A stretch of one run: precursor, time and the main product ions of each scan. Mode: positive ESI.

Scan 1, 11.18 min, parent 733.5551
733.560:100 505.342:18 561.407:17 295.189:16 731.551:10 433.236:9 273.197:8 256.193:7 600.972:7 484.376:6 195.001:6 297.160:6 177.167:6 731.476:6 319.219:5 139.069:5 434.328:5 652.979:5 398.370:5 505.295:5 667.311:5 569.408:5 731.741:5 597.526:5 362.340:5 637.486:4 419.200:4 242.892:4

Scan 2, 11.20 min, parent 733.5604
733.553:100 295.185:53 731.550:19 561.410:17 365.108:16 177.091:12 407.055:11 484.387:11 177.123:10 195.001:10 292.144:9 433.234:9 551.194:9 540.517:8 564.430:8 730.605:8 481.572:8 705.831:8 297.196:8 299.259:8 273.216:8 319.221:8 202.996:7 689.287:7 698.554:7 729.543:7 439.385:7 675.544:7

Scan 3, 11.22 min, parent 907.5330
907.533:100 903.584:7 887.561:6 537.253:5 553.230:5 479.032:4 520.241:4 556.241:4 774.431:4 605.234:4 355.077:4 904.361:4 555.213:4 875.600:4 905.690:4 589.256:3 904.555:3 813.508:3 283.146:3 540.260:3 886.569:3 867.020:3 651.479:3 778.943:3 592.282:3 629.241:3 725.034:3 539.238:3

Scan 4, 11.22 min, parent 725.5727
685.438:100 239.052:66 235.096:65 243.210:58 383.212:55 622.532:49 497.358:47 721.733:43 686.433:41 148.012:39 277.153:39 295.158:36 221.045:36 368.226:36 498.301:34 723.385:32 355.099:31 722.525:28 446.258:27 708.474:24 687.429:19 723.270:18 505.457:17

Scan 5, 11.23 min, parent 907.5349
907.532:100 661.310:10 903.641:8 664.230:8 837.636:7 552.209:7 741.569:7 748.568:7 769.557:6 815.330:6 502.180:6 575.284:5 591.278:5 626.255:5 779.563:5 753.615:4 355.072:4 380.120:4 837.292:4 669.300:4 542.244:4 432.078:4 853.624:3 602.352:3 905.580:3 739.565:3 606.283:3 896.221:3

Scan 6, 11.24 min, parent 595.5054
317.210:100 318.205:37 593.497:14 262.902:13 333.129:11 595.510:10 253.057:9 592.573:9 321.123:9 268.298:9 516.729:8 550.170:8 417.144:8 593.589:7 527.425:6 561.240:6 551.505:6 358.231:5 593.262:5 464.353:5 317.083:5 534.985:5 590.156:4 320.677:4 273.049:3 353.068:3

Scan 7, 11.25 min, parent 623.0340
540.011:100 623.035:95 558.018:44 477.995:43 393.973:36 475.999:19 395.979:18 353.960:16 620.494:16 457.982:16 270.940:16 296.918:16 233.177:15 620.400:15 186.967:15 187.100:15 167.998:14 520.002:14 277.216:14 538.019:14 207.068:13 352.944:13 518.921:13 621.424:13 292.918:12 204.984:12 619.448:12 225.960:11

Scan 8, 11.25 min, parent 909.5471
909.544:100 907.539:48 539.250:9 907.463:7 629.251:7 319.121:6 251.000:6 349.078:6 339.133:5 739.471:5 905.733:5 655.361:5 521.263:5 233.178:5 675.258:5 485.396:5 487.062:5 905.697:4 503.256:4 541.286:4 839.474:4 333.116:4 555.250:4 681.480:3 789.367:3 875.523:3 907.354:3 591.439:3

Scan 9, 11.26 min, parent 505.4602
505.453:100 503.267:27 170.031:18 255.285:18 256.071:16 503.303:14 503.343:14 251.009:13 447.259:13 503.460:12 264.077:12 489.473:11 459.313:10 295.136:10 200.984:9 362.094:9 481.980:9

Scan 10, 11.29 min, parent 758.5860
690.597:100 691.600:46 756.500:14 755.589:11 357.166:6 712.597:6 360.256:6 261.182:6 197.112:6 347.185:5 692.606:5 333.213:5 602.453:5 477.305:5 564.502:5 692.537:5 292.114:5 343.214:4 477.181:4 479.343:4 692.673:4 650.513:4 370.025:4 757.017:4 656.160:3 433.236:3 643.369:3 515.446:3

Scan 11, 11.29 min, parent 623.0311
540.010:100 623.035:77 475.990:36 558.025:28 391.977:27 393.974:26 477.988:26 309.998:17 619.370:17 352.955:16 357.324:14 411.986:14 415.989:13 274.942:12 381.001:12 301.058:11 540.059:11 246.916:11 456.987:11 620.573:10 351.958:10 516.330:10 559.030:10 214.154:9 415.938:9 396.947:9 579.050:9 311.033:9

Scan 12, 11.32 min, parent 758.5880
690.602:100 691.610:22 575.431:15 360.247:11 756.530:11 123.038:11 585.257:10 542.162:9 692.633:9 690.504:8 264.156:8 327.282:8 195.001:8 138.057:7 565.502:7 535.399:7 320.251:7 664.541:7 690.687:7 692.597:7 712.587:7 701.567:6 756.984:6 349.119:6 356.089:6 459.003:6 755.427:6 193.105:6

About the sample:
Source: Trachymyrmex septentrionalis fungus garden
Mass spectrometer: maXis
Extract: dichloromethane-methanol 2:1
Latitude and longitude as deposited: 34.58 N, 78.45 W
Material: fungus garden
Method: reverse phase C18, ESI positive, maXis Q-TOF
Study: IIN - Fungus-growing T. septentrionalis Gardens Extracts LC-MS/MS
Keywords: Trachymyrmex septentrionalis, Fungus-growing ants
